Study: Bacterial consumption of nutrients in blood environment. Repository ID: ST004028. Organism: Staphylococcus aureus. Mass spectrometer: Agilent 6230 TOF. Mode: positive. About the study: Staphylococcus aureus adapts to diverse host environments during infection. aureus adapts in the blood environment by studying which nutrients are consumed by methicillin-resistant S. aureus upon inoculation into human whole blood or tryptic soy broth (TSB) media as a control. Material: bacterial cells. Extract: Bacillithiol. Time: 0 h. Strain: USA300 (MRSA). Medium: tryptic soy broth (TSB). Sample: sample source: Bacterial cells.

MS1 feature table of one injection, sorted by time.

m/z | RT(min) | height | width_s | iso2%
527.422 | 2.97 | 8.2e3 | 5 | -
286.269 | 2.97 | 7.9e3 | 9 | -
245.132 | 2.97 | 7.1e3 | 10 | -
824.304 | 2.99 | 8.1e3 | 26 | -
563.508 | 2.99 | 7.9e3 | 82 | -
241.108 | 2.99 | 7.7e3 | 10 | -
230.174 | 2.99 | 7.4e3 | 14 | -
184.068 | 3.01 | 2.8e4 | 4 | -
267.114 | 3.01 | 1.1e4 | 9 | -
206.051 | 3.01 | 1.0e4 | 8 | -
403.224 | 3.01 | 9.6e3 | 6 | -
351.333 | 3.01 | 9.1e3 | 298 | -
350.166 | 3.01 | 8.3e3 | 11 | -
882.349 | 3.01 | 8.2e3 | 15 | -
247.072 | 3.01 | 7.4e3 | 7 | -
305.245 | 3.01 | 7.2e3 | 10 | -
318.222 | 3.01 | 7.1e3 | 9 | -
517.367 | 3.02 | 1.1e4 | 218 | -
325.324 | 3.02 | 9.6e3 | 165 | -
385.349 | 3.04 | 2.0e4 | 225 | -
881.333 | 3.04 | 1.6e4 | 82 | -
144.051 | 3.06 | 1.3e4 | 7 | -
90.089 | 3.06 | 1.0e4 | 9 | -
216.111 | 3.06 | 7.7e3 | 8 | -
377.196 | 3.06 | 7.2e3 | 15 | -
733.498 | 3.07 | 8.0e3 | 44 | -
490.227 | 3.09 | 1.3e4 | 180 | -
547.259 | 3.09 | 1.2e4 | 10 | -
296.144 | 3.09 | 1.0e4 | 55 | -
582.385 | 3.09 | 1.0e4 | 8 | -
497.275 | 3.09 | 8.8e3 | 26 | -
527.422 | 3.09 | 8.0e3 | 8 | -
318.228 | 3.09 | 7.3e3 | 14 | -
525.274 | 3.11 | 1.6e4 | 15 | -
881.362 | 3.11 | 1.5e4 | 22 | -
138.040 | 3.11 | 9.3e3 | 15 | -
644.540 | 3.11 | 8.4e3 | 42 | -
263.184 | 3.11 | 8.1e3 | 31 | -
845.565 | 3.11 | 7.3e3 | 5 | -
468.113 | 3.12 | 2.2e4 | 224 | -
